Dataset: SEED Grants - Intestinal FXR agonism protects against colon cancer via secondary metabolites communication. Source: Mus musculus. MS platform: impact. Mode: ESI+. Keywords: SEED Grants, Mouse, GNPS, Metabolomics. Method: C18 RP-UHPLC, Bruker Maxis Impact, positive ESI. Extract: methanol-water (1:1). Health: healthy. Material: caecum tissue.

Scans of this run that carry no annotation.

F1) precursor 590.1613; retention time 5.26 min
472.133|4 529.152|3 531.147|51 532.151|16 533.147|2 588.167|6 590.160|100

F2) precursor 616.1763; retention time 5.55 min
498.147|3 555.166|3 557.163|45 558.166|16 559.170|3 614.180|6 616.176|100

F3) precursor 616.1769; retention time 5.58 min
498.148|3 555.170|3 557.164|46 558.166|16 559.169|3 614.181|6 616.176|100

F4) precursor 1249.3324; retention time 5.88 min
186.078|13 187.076|12 187.106|100 188.113|19 200.143|14 204.089|17 209.096|13 298.137|21 316.148|14 649.320|17

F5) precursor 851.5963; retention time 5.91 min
185.128|41 227.174|16 298.212|77 310.212|21 411.298|21 441.306|18 494.332|14 554.387|20 667.474|22 851.596|100

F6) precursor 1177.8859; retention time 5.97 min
339.268|5 357.278|100 358.282|24 375.289|14 376.293|3 785.591|9 786.592|4

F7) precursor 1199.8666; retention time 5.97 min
413.266|29 414.268|8 415.281|100 416.284|27 433.292|28 434.297|8 807.575|15 808.574|8

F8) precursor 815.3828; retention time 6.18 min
203.178|7 315.030|5 331.029|5 359.020|22 361.038|5 377.032|35 378.040|5 439.359|5 695.377|5 815.384|100

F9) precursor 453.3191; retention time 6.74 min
145.102|9 173.128|6 185.132|8 219.138|6 250.892|6 340.660|6 343.217|10 361.268|11 388.280|6 453.319|100

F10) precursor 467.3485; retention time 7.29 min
95.087|7 105.072|8 133.104|10 143.082|9 145.099|13 165.054|12 182.083|8 287.242|8 294.314|12 467.350|100

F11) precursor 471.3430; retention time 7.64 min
107.087|10 119.051|7 171.125|9 183.105|13 189.161|14 203.181|15 249.189|8 321.275|68 322.288|12 471.343|100

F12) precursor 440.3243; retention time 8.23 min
113.001|3 147.009|3 158.033|14 159.035|3 179.001|4 191.001|4 193.019|4 305.283|12 306.289|3 440.324|100

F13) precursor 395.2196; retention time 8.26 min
116.973|33 131.001|30 148.962|36 170.993|38 174.990|85 176.988|26 177.003|28 185.010|31 189.005|100 191.004|21

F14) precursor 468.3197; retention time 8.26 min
137.106|6 172.046|20 173.057|7 190.060|9 213.092|11 315.152|6 319.260|41 320.267|6 449.334|6 468.321|100

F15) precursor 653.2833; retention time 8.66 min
99.027|12 329.095|35 353.002|23 409.060|45 541.159|58 542.157|14 597.219|100 598.229|22 599.224|9 653.281|57

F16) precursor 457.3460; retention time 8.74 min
132.102|9 172.079|22 240.268|19 252.266|16 298.255|100 299.261|15 308.327|8 354.329|11 440.315|12 457.347|23

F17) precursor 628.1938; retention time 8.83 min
223.065|65 225.043|45 266.997|20 281.050|16 285.007|27 299.062|50 300.063|17 355.070|100 356.069|21 359.031|28

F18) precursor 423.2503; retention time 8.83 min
157.018|19 170.994|32 174.989|100 176.999|24 187.022|16 189.006|38 199.025|28 203.021|22 205.032|17 395.225|16

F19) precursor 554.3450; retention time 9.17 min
154.068|24 156.085|39 172.080|57 310.256|100 311.258|21 317.098|31 355.276|75 356.279|16 409.326|59 554.344|75

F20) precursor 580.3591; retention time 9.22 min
154.068|27 156.084|45 172.079|67 271.090|19 317.098|46 336.271|100 337.273|19 381.293|61 435.340|44 580.360|85

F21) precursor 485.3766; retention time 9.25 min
116.054|21 140.111|9 172.079|10 266.282|13 268.295|14 283.244|14 326.289|100 327.292|29 382.361|16 485.375|40

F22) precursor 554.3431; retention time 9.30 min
154.068|17 156.084|37 172.079|100 310.255|97 311.258|20 317.097|38 355.277|48 356.281|15 409.323|39 554.342|58

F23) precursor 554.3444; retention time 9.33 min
154.068|31 156.083|28 172.079|100 310.256|93 311.260|23 317.095|23 355.277|50 409.326|49 410.329|21 554.346|64

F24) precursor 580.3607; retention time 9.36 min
154.069|21 156.084|36 172.079|73 317.098|26 336.272|100 337.274|29 381.292|55 435.339|46 436.343|14 580.361|67

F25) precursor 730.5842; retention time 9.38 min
97.027|3 184.075|17 252.268|19 264.269|100 265.272|28 282.283|10 306.276|4 313.278|4 532.510|12 550.525|6

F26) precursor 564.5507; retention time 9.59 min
135.116|3 167.102|3 282.285|5 283.279|3 295.128|4 298.278|3 310.307|10 327.342|3 328.344|3 564.550|100

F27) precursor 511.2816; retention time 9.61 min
142.938|100 144.934|9 148.048|6 148.962|8 155.013|6 172.077|8 227.063|6 254.251|7 393.228|6 443.308|13

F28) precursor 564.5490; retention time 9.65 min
108.091|5 211.082|5 262.253|8 280.256|6 282.281|12 289.021|5 298.278|13 310.307|15 312.332|5 564.552|100

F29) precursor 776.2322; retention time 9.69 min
223.063|34 285.012|23 299.059|69 355.070|100 356.068|60 357.068|31 359.028|49 360.030|32 371.102|38 429.091|27

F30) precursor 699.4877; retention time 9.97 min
286.210|7 287.193|8 427.258|26 428.265|5 457.267|4 554.444|6 637.479|4 669.477|72 670.482|36 699.489|100

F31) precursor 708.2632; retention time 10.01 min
651.205|11 652.213|4 653.208|5 667.237|100 667.737|7 668.239|42 669.233|50 670.226|18 671.219|5 685.254|14

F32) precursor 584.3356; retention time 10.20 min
154.070|51 172.078|46 173.080|15 271.090|27 310.257|76 311.264|18 347.094|28 355.275|16 409.323|61 584.337|100

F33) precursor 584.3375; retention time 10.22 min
154.070|41 172.079|81 176.021|13 271.092|22 310.255|100 311.260|24 347.091|36 409.324|72 538.349|13 584.335|91

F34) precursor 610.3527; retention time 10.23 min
154.068|29 172.078|72 271.091|21 336.272|50 347.092|27 348.098|20 435.337|45 436.344|14 485.357|15 610.352|100

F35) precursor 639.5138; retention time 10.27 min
117.092|6 119.014|8 175.134|7 323.258|6 339.258|7 340.245|7 457.364|7 636.570|6 637.524|6 639.516|100

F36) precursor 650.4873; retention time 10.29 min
122.083|5 199.149|5 337.104|5 482.109|5 592.526|100 593.532|36 594.546|12 647.504|8 648.098|11 650.481|5

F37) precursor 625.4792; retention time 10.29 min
393.973|4 415.973|3 477.990|6 540.007|12 541.015|5 558.012|4 622.030|100 623.033|59

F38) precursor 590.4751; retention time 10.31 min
146.911|6 173.139|6 193.127|5 216.928|7 266.282|6 348.251|11 349.261|9 587.544|7 588.557|6 590.471|100

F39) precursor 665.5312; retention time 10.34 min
109.064|8 269.104|7 322.702|7 380.230|8 409.272|9 438.291|9 505.330|8 563.379|7 621.424|7 665.533|100

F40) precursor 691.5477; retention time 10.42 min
173.078|6 198.890|5 204.081|6 282.812|7 288.944|5 353.263|10 499.373|6 500.369|7 688.128|5 691.549|100

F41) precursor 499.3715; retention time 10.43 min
80.949|4 133.023|60 134.026|7 135.971|5 217.105|4 319.299|4 328.371|5 411.321|22 412.318|5 499.371|100

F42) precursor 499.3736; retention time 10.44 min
129.987|4 133.024|100 134.023|5 173.017|4 176.059|4 257.093|5 271.859|4 411.314|13 412.331|5 499.371|60

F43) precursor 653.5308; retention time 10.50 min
115.039|6 167.050|4 265.271|4 282.280|4 291.243|4 305.088|4 316.931|4 339.272|4 353.266|6 653.537|100

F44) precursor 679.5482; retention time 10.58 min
138.054|3 176.069|3 273.177|3 339.257|15 448.292|3 496.330|3 513.415|6 620.469|3 677.480|3 679.547|100

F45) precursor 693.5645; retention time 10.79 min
133.089|1 210.074|1 317.916|1 353.265|8 354.270|2 355.260|1 363.284|2 364.294|1 601.518|1 693.564|100

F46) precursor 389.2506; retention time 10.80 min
109.990|6 162.016|5 247.099|5 387.183|5 387.263|24 389.250|100

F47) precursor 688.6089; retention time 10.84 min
111.119|6 196.863|6 239.237|29 312.073|6 313.276|100 314.286|9 387.182|5 685.434|22 685.476|23 686.438|18

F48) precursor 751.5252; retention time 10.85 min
249.059|4 354.269|6 359.058|4 363.298|6 509.308|4 636.173|5 693.562|100 694.567|55 695.569|10 696.567|4

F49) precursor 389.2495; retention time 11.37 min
141.985|6 147.009|7 174.127|6 346.199|6 387.186|6 387.232|30 387.273|13 389.250|100

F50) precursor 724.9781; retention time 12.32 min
582.012|9 602.019|7 681.958|14 683.953|24 685.950|9 701.961|100 702.966|17 703.961|40 704.958|7 711.956|12

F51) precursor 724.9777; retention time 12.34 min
582.020|8 602.021|8 681.953|10 683.947|23 685.950|9 701.960|100 702.965|15 703.959|38 704.962|6 711.959|20

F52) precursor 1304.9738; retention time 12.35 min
683.954|17 685.948|9 701.961|100 702.966|21 703.959|48 704.957|7 711.952|15 713.960|4 1304.961|19

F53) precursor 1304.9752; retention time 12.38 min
683.951|12 685.945|6 701.962|100 702.966|17 703.959|35 704.956|4 711.953|10 713.957|4 1304.972|15
